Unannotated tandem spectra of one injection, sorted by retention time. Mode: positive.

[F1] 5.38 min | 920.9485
strong (>30%): 183.1478 226.1189
medium (5-30%): 101.0707 129.1005 136.0741 169.0975 198.1243 209.0886 211.1429 217.1283 227.1113 243.1122 245.1254 260.1046 268.1745 323.1715 324.2228 325.1842 339.2065 340.1621 344.1992 354.1812 355.1811 410.2418 448.2138 453.2430 487.2864 507.2224 507.2995 511.2878 624.3809 648.4488 666.3624 709.3505 721.4173 834.4957

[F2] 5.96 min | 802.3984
strong (>30%): 337.2733 556.3037
medium (5-30%): 123.0676 152.0686 170.0768 176.0446 188.0917 220.0380 338.2803 407.0449 450.9979 478.2903 538.2917 557.3020 586.3125 604.3282 605.3279
weak (<5%): 130.0537 165.1214 206.0846 216.0728 259.0892 277.2172 369.0426 395.0887 479.2975 489.0747 568.3010 587.2996 625.5544 745.6023

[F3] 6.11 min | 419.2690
strong (>30%): 247.1208 265.1308
medium (5-30%): 211.1007 229.1105 248.1224 266.1359 283.1406

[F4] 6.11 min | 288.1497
strong (>30%): 247.1218 265.1338
medium (5-30%): 211.0986 229.1103 249.1291 266.1382 283.1447
weak (<5%): 215.0244

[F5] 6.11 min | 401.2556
strong (>30%): 247.1199 265.1317
medium (5-30%): 211.0993 229.1116 249.1545 266.1345 283.1413

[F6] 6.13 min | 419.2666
strong (>30%): 247.1214 265.1321
medium (5-30%): 211.1010 229.1093 248.1272 266.1360 267.1372 283.1438

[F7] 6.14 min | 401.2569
strong (>30%): 247.1205 265.1323
medium (5-30%): 105.0342 115.9546 131.9733 135.9679 137.0611 155.0002 165.0533 168.0016 197.0860 203.0162 211.1035 215.0158 229.1081 232.1064 241.0538 247.0844 249.1455 252.0432 264.0942 266.1401 269.9580 280.9702 283.1379 284.9763 320.9577 321.2039 327.1870 331.2217 341.1407 345.1983 359.1008 368.2459 373.9655 392.2130

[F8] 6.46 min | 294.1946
strong (>30%): 131.0016 149.0117 167.0237 275.1522
medium (5-30%): 95.0863 153.0026 223.0502 239.1332 257.1445 257.2107 259.1599 276.1566
weak (<5%): 112.0368 119.0012 169.0222

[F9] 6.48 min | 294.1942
strong (>30%): 167.0219 257.1407 275.1511
medium (5-30%): 95.0855 98.9799 131.0000 136.9293 149.0139 161.0068 163.1142 165.0449 178.9925 207.0180 223.0458 237.1109 238.0729 239.1296 250.9348 264.1546 273.1406 276.1521
weak (<5%): 112.9945 135.1194 151.0261 170.9827 173.0611 191.8843 201.0359 202.0935 212.9605 278.9465

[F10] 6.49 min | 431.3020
strong (>30%): 149.0107 167.0207 203.1107 223.0513 275.1507 293.1639 331.1761 349.1888
medium (5-30%): 95.0898 112.0280 131.0034 131.0294 136.9679 158.9888 171.0309 183.1791 184.1027 186.9504 191.0237 199.0323 226.0820 227.0634 240.1382 257.1443 276.1481 279.1511 287.1001 294.1855 294.6949 329.2075 337.2006 349.0505 349.1274 350.2020 357.2323 397.0065

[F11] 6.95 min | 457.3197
strong (>30%): 275.1527 293.1629
medium (5-30%): 239.1315 257.1431 276.1529 277.1846 294.1671 311.1744

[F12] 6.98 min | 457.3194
strong (>30%): 275.1531 293.1621
medium (5-30%): 239.1293 257.1425 276.1563 277.1862 294.1666 311.1718

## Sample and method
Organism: Homo sapiens
Instrument: maXis
Clinical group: healthy
Extract: methanol-water (4:1)
Material: breast milk
Method: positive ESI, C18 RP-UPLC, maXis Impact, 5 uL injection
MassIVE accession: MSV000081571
